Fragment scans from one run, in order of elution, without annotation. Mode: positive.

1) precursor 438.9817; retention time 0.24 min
Intense [over 20%]: 403.0079
Moderate [5 to 20%]: 80.9478,138.9025,254.8188,261.0158,381.0144
Faint [up to 5%]: 196.8701,206.8962,207.0502,224.8870,276.8193,282.8307,320.7838,429.0306

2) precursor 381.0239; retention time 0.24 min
Intense [over 20%]: 80.9478,203.0506,381.0261
Moderate [5 to 20%]: 82.9435,138.9059,191.0954,196.8654,198.8676,199.9854,204.0526,206.8962,208.8901,214.8882,255.0264,268.8413,318.8008,337.0392
Faint [up to 5%]: 153.9860,219.0263,264.8490,333.9146,338.0379

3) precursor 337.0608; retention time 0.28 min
Intense [over 20%]: 337.0603
Moderate [5 to 20%]: 204.0232,279.0545
Faint [up to 5%]: 132.0022,146.0159,160.0334,175.0476,178.0025,203.0800,204.0818,217.0562,221.0507,221.0835,233.0488,235.0647,247.0672,261.0453,275.0722,280.0573,283.0722,293.0704,309.0608

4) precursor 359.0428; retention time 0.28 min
Intense [over 20%]: 359.0435
Moderate [5 to 20%]: 255.0299,269.0466,301.0417
Faint [up to 5%]: 120.0007,130.0224,132.9860,138.0484,146.0215,170.9611,180.0048,197.9689,199.9834,204.0266,226.0041,243.0329,257.0666,270.0522,287.0485,313.0279,315.0512,335.0077

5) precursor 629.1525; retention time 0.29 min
Intense [over 20%]: 337.0606
Moderate [5 to 20%]: 315.0797,338.0646,629.1530

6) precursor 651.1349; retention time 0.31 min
Intense [over 20%]: 315.0779,359.0416,651.1335
Moderate [5 to 20%]: 316.0802,360.0464
Faint [up to 5%]: 403.0061

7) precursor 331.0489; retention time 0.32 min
Intense [over 20%]: 243.0637,305.0630,331.0510
Moderate [5 to 20%]: 128.0015,225.0492,226.0546,269.0395,287.0531
Faint [up to 5%]: 132.0024,143.0486,163.0615,169.0580,183.0439,187.0397,195.0423,199.0723,205.0815,240.0323,242.8202,244.0657,262.0708,279.0176

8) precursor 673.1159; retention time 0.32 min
Intense [over 20%]: 315.0750,337.0608,381.0196,673.1211
Moderate [5 to 20%]: 316.0806,331.0497,338.0621,382.0286
Faint [up to 5%]: 108.8535,160.0600,293.0913,359.0406,375.0052,472.9501,522.0916,577.0063

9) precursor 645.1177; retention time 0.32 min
Intense [over 20%]: 353.0313
Moderate [5 to 20%]: 315.0778,354.0333,355.0302,371.0385,645.1161
Faint [up to 5%]: 247.0357,359.0433

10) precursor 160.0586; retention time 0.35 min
Intense [over 20%]: 88.0402,114.0533,132.0641,160.0573
Moderate [5 to 20%]: 86.0583

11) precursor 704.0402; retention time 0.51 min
Intense [over 20%]: 644.0149,645.0170
Moderate [5 to 20%]: 315.0721,315.0978,342.9005,347.0174,382.9655,446.0642,496.7950,517.9248,525.4631,538.9419,553.0189,556.0120,600.4536,602.0146,646.0278,647.7527,648.8300,651.4693,663.1118,680.9353

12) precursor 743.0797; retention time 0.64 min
Intense [over 20%]: 644.0045
Moderate [5 to 20%]: 210.0580,409.9673,416.2031,433.9766,558.0033,559.0532,577.9956,582.7850,610.9391,641.1024,643.9170,645.0294,645.9964,700.1035
Faint [up to 5%]: 133.0393,492.0168,558.1853,713.8444,726.9189

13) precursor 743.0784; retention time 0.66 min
Intense [over 20%]: 644.0115
Moderate [5 to 20%]: 122.0444,167.0758,199.0530,448.8285,494.9224,544.9301,597.8386,622.9656,624.1575,642.8975,643.8857,643.9186,645.0237,646.0189,647.0551,652.9987,705.9712
Faint [up to 5%]: 636.8615,689.0333

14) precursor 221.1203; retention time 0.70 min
Intense [over 20%]: 122.0564
Moderate [5 to 20%]: 140.0679,153.0091,202.0372

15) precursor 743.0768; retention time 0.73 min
Intense [over 20%]: 644.0144
Moderate [5 to 20%]: 122.0573,163.9850,438.9902,480.1540,490.9275,500.8662,603.9875,643.7848,645.0275,667.8236,676.8888,680.7742,697.8154
Faint [up to 5%]: 563.8566,688.9114

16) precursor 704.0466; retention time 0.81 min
Intense [over 20%]: 644.0079,645.0122
Moderate [5 to 20%]: 285.9554,450.7422,525.8442
Faint [up to 5%]: 149.0187,158.9607,513.8679,559.6887,560.6600,588.3835,646.0068,647.0076

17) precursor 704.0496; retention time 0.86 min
Intense [over 20%]: 644.0123,645.0165
Moderate [5 to 20%]: 496.7968,546.8585,570.9065,629.7858,644.9514,646.0422
Faint [up to 5%]: 248.7520,320.8237,511.9106,544.9234,600.8326,652.2718,656.0189

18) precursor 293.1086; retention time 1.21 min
Intense [over 20%]: 160.0596
Moderate [5 to 20%]: 132.0645,133.0616,161.0655,197.0398,235.0534,250.9370,263.9440,284.9795,290.0029

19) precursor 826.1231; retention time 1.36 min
Intense [over 20%]: 188.0711,205.0961,622.0294
Moderate [5 to 20%]: 80.9514,146.0561,189.0760,209.0504,370.0829,394.9724,546.9774,565.9722,621.9526,622.9857,623.0432,632.0556,669.8487,682.0717,753.4319,758.8202,767.8290,771.5134,778.7994

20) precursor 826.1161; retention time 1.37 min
Intense [over 20%]: 205.0971,249.0584,622.0253,623.0279
Moderate [5 to 20%]: 146.0580,188.0709,206.0976,283.3557,385.0281,455.9834,458.9673,462.9489,463.9254,505.0315,539.9883,567.0781,577.0364,621.6808,643.9940,677.9568,684.9951,716.0971

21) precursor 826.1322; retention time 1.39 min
Intense [over 20%]: 205.0956,622.0303
Moderate [5 to 20%]: 188.0686,190.0734,206.0936,250.0653,412.0753,623.0282,725.0886,753.8895
Faint [up to 5%]: 175.0341,207.0670,470.0679,478.9894,535.9743,540.0062,550.0297,622.1592,622.9802,623.9538,661.9421,678.3689

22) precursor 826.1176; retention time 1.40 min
Intense [over 20%]: 622.0312
Moderate [5 to 20%]: 188.0667,189.0723,205.0969,206.1004,249.0598,477.9908,508.6073,568.9972,622.9797,624.0414
Faint [up to 5%]: 175.0284,283.0362,361.0152,396.9935,410.1847,505.1964,623.0372,644.0280,707.0264,728.9662

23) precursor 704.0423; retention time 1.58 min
Intense [over 20%]: 644.0117,645.0215
Moderate [5 to 20%]: 82.9456,320.9868,384.8120,402.7935,440.8053,657.8226,659.9073
Faint [up to 5%]: 84.9111,418.9701,466.8991,536.7313,544.7953,602.8448,642.9496,643.8702

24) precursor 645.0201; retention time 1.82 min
Intense [over 20%]: 140.9880,202.9795,376.8621,411.8313,497.0099,509.0932,560.8977,577.9406,601.7954

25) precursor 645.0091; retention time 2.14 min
Intense [over 20%]: 80.9510,226.9449,264.1019,324.8412,352.9131,362.9218,420.9209,430.9360,502.9267,528.8027,562.9512,586.8810,587.9549,601.8416,645.0100

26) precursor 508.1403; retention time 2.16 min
Intense [over 20%]: 198.0587
Moderate [5 to 20%]: 122.0967,135.0507,151.0983,165.0076,168.0989,199.0624,200.9514,325.9457,326.9514,344.9483,413.9473,427.9078,432.4770,432.9750,444.9596,485.9782,506.3134,508.1457

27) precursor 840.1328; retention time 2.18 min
Intense [over 20%]: 644.0092
Moderate [5 to 20%]: 80.9486,134.0285,216.9311,609.7880,622.6909,624.8715,631.0447,645.0056,692.7340,772.4569,782.6296,831.8679

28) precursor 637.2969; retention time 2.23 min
Intense [over 20%]: 258.1822,637.3000
Moderate [5 to 20%]: 168.9902,259.1886,274.8783,351.9414,375.0001,402.9398,489.8700,596.2009
Faint [up to 5%]: 126.0521,434.2238,438.8892,439.0515,451.7455,475.0530

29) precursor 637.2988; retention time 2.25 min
Intense [over 20%]: 434.2119,637.2980
Moderate [5 to 20%]: 204.0714,226.9562,258.1805,285.0866,309.1765,334.9786,352.7749,416.5065,423.9717,491.8304,498.8443,530.9280,563.4370,570.8048,592.9018,593.7647
Faint [up to 5%]: 534.8602

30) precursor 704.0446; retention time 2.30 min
Intense [over 20%]: 644.0112,645.0071
Moderate [5 to 20%]: 175.0277,177.0399,256.9257,274.1013,293.0430,332.8836,501.6820,514.0032,518.9835,526.9009,528.7169,561.9449,595.5436,644.1880,646.0139,661.8734,675.9398
Faint [up to 5%]: 184.0869,228.0532,544.7816

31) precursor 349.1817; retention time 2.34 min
Intense [over 20%]: 349.1821
Moderate [5 to 20%]: 80.9476,99.9927,211.9856,232.9817,244.9724,262.9868,309.0692
Faint [up to 5%]: 164.0131,243.1198,255.9992,262.9624,304.0166,304.1305,322.0307,323.0220

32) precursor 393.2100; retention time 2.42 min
Intense [over 20%]: 393.2088
Moderate [5 to 20%]: 219.0616,289.9802,358.0124
Faint [up to 5%]: 205.0919,255.0618,275.0663,288.9591,324.9868,339.9453,346.9441,359.1448

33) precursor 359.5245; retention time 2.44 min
Intense [over 20%]: 120.0785,122.0913,127.0609,157.1103,158.1124,166.1334,168.0973,179.0558,210.1177,217.1306,230.9905,232.9876,254.1562,268.1232,285.1471,290.1410,292.1249,315.6600,322.1039,329.6667,347.8442,354.1913

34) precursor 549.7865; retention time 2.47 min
Intense [over 20%]: 549.7872
Moderate [5 to 20%]: 138.0669,158.0891,293.0123,296.1516,308.9737,324.1396
Faint [up to 5%]: 170.0572,175.1146,216.0991,273.0307,276.9813,288.1083,307.1257,312.1184,322.2509,324.1729,327.1346,427.1477,490.9562,529.1575,548.0201

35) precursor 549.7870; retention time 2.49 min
Intense [over 20%]: 297.1487,549.7862
Moderate [5 to 20%]: 110.0683,156.1098,158.0865,165.0727,172.0589,175.1208,181.0606,251.1238,272.1591,296.1511,306.1166,310.1245,314.9836,315.9977,324.1437,360.1930,428.9068,455.0295,488.9722,492.9332

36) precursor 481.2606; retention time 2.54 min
Intense [over 20%]: 481.2599
Moderate [5 to 20%]: 155.0773,305.1956,327.2202,432.2177
Faint [up to 5%]: 262.9302,280.8925,288.0027,305.9661,345.0387,366.1327,418.0181,479.2546

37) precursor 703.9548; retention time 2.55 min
Intense [over 20%]: 644.0048
Moderate [5 to 20%]: 129.1009,138.0533,197.0479,201.1275,257.0791,274.1061,292.0938,396.9559,464.8590,495.8742,519.7844,559.7496,586.0418,609.1415,641.9124,644.9859,645.0292,646.0400,664.9390
Faint [up to 5%]: 274.0827

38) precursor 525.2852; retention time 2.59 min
Intense [over 20%]: 525.2892
Moderate [5 to 20%]: 269.0670,275.0393,365.0623,388.9121,403.8586,422.8856,429.1064,430.8848,437.0442,448.8972,465.5113
Faint [up to 5%]: 260.0229,348.9555,368.6691,481.1618,490.7626,512.4908

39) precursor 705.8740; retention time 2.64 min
Intense [over 20%]: 644.0099
Moderate [5 to 20%]: 201.1216,204.0845,229.1315,313.1537,364.9684,413.0407,456.2515,475.1315,487.9901,491.2784,496.2417,568.6570,593.3270,594.3058,594.6461,636.8250,645.0171,684.3414,685.9086,703.8942,705.8793

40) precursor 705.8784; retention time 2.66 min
Intense [over 20%]: 643.9500,644.0114
Moderate [5 to 20%]: 178.8924,289.9230,325.1828,442.9293,451.8112,456.9578,505.8186,549.7791,571.4524,586.8303,588.0987,599.8052,606.7340,615.8010,645.0070,657.6943,685.9963,686.6313
Faint [up to 5%]: 135.0021,602.7974

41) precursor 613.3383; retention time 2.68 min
Intense [over 20%]: 613.3423
Moderate [5 to 20%]: 132.9828,208.1159,238.1071,274.0228,316.1744,468.0602,485.6631,493.8551,502.4856,511.0873,511.9245,532.1683,534.7925,535.2343,546.8255,570.2321,578.6504,587.1020
Faint [up to 5%]: 528.1793

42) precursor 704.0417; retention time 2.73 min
Intense [over 20%]: 644.0115,645.0178
Moderate [5 to 20%]: 254.9054,261.1173,285.0875,330.0302,332.8281,428.8036,438.9731,487.9870,513.1649,545.0255,549.9151,604.8911,640.7373,646.0184,655.3721,701.3811,702.4020
Faint [up to 5%]: 289.9812,495.0258,695.2740

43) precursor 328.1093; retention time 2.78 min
Intense [over 20%]: 328.1086
Moderate [5 to 20%]: 120.0818,149.0656,170.0634,244.9768,314.0963
Faint [up to 5%]: 150.0906,264.0890,280.0996,295.1324,298.0732

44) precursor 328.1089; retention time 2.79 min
Intense [over 20%]: 328.1100
Moderate [5 to 20%]: 120.0751,150.0924,168.1076,177.0948,193.0837,216.9796,223.0321,254.0996,280.1072,281.1077,313.0882
Faint [up to 5%]: 300.0374,309.8070

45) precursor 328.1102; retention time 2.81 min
Intense [over 20%]: 328.1078
Moderate [5 to 20%]: 135.0154,151.0934,153.0000,191.0541,197.1042,226.9124,280.1127,295.1389

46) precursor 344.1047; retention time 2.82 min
Intense [over 20%]: 344.1051
Moderate [5 to 20%]: 151.1029,198.0558,230.9907,233.1971,277.0521,342.0886
Faint [up to 5%]: 136.0767,137.0791,140.8958,148.0208,170.0329,180.0471,261.0197,277.0878,285.1227,308.0854,314.1801,342.2353

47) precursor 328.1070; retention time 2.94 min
Intense [over 20%]: 328.1103
Moderate [5 to 20%]: 118.0593,149.0658,150.0912,155.0848,168.1039,182.0614,183.0488,184.9491,188.0560,252.1188,255.1077,284.9356,285.1294,296.1280,297.1404,302.1673,307.7495,312.0787

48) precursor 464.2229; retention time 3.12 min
Intense [over 20%]: 288.1635,297.1192,464.2185
Moderate [5 to 20%]: 201.0595,203.0736,212.9005,221.9778,269.1322,285.1752,298.1281,299.1361,335.7181,348.1725,359.8800,371.3757,373.0354,390.0659,405.0311,419.1919,421.8884,442.8092,445.9899

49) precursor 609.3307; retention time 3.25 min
Intense [over 20%]: 180.1001,303.1682,304.1720,484.2654
Moderate [5 to 20%]: 177.1084,181.1011,183.0829,263.0391,288.1383,295.1002,341.3617,358.1968,436.2692,437.9368,439.5098,485.2486,486.9774,543.9972,553.1130,554.7250,566.7794,581.2261

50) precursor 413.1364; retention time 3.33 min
Intense [over 20%]: 142.9371
Moderate [5 to 20%]: 144.9320,177.0132,260.1150,295.2072,413.1383
Faint [up to 5%]: 144.9860,146.0748,197.1263,198.1353,231.0946,251.9404,271.2159,272.2034,311.1967,325.1228,345.0443,359.2448,411.1764

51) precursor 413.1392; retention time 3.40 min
Intense [over 20%]: 142.9373
Moderate [5 to 20%]: 133.1025,254.1930,285.0986,286.8221,314.9024,343.1073,351.1566,351.2194,413.1400

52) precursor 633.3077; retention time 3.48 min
Intense [over 20%]: 281.2486,457.2744,633.3120
Moderate [5 to 20%]: 122.9937,175.1488,181.0085,199.0213,246.1358,282.2486,299.0927,299.1358,331.1781,382.3144,400.3273,428.7568,457.2310,474.2549,476.2224,488.1721,499.4870,606.6298,631.2594

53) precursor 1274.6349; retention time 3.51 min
Intense [over 20%]: 357.2143,482.2404,761.4079,817.8884,972.5432,1042.8279,1126.9401,1128.7368,1132.8333,1157.8638,1164.9843,1223.4208,1230.1826,1242.2317,1242.4438,1248.0408,1258.3135,1259.3920,1267.5394,1268.8971,1271.7256,1274.6340

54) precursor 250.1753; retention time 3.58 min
Intense [over 20%]: 250.1787
Moderate [5 to 20%]: 135.0774,135.1135,139.0710,219.8721,241.0731
Faint [up to 5%]: 244.9696

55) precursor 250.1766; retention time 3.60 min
Intense [over 20%]: 250.1773
Moderate [5 to 20%]: 168.9385,185.9616
Faint [up to 5%]: 191.1041,220.9203,228.9501,241.0726

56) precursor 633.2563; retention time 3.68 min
Intense [over 20%]: 299.1369,633.2591
Moderate [5 to 20%]: 187.0836,228.1252,239.0860,257.1225,294.0795,294.9614,295.0832,300.1352,301.1432,325.1244,327.1385,339.1466,357.2739,358.1640,427.1555,428.1501,429.1564,550.2142,598.2426,624.3940

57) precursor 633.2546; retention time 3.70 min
Intense [over 20%]: 299.1370,633.2576
Moderate [5 to 20%]: 227.1129,276.0936,286.1263,300.1414,327.1302,592.7481,631.2450
Faint [up to 5%]: 183.1018,213.1531,239.0938,240.1230,256.1306,281.1281,304.9260,326.1284,380.1540,411.1677,454.2192,514.2172,593.1772

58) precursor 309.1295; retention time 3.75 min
Intense [over 20%]: 309.1299
Moderate [5 to 20%]: 80.9513
Faint [up to 5%]: 82.9447,245.0513,250.1722,280.9859

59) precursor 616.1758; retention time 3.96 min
Intense [over 20%]: 557.1733,616.1833
Moderate [5 to 20%]: 197.0653,212.9159,268.9794,270.9286,287.9223,292.9303,297.1207,309.9449,327.9480,331.9521,352.9862,382.8980,389.9543,412.0131,412.7695,413.0411,456.8531,494.8996,496.1588,560.9940

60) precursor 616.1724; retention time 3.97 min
Intense [over 20%]: 616.1810
Moderate [5 to 20%]: 196.1237,232.9667,250.9232,254.9249,267.9397,274.1020,398.9590,401.3587,415.9818,417.3591,426.9239,438.2386,455.9786,459.2755,480.2163,498.1347,553.0200,557.1815,558.0186,572.2740,589.1387

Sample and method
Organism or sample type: Homo sapiens
Mass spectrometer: maXis
Preparation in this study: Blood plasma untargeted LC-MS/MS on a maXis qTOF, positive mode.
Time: 120 min after dosing
Material: blood plasma
Treatment: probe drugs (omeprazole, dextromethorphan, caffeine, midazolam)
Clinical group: after antibiotics
Method: LC-MS/MS positive mode maXis
Data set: INN - Drug Metabolism Blood
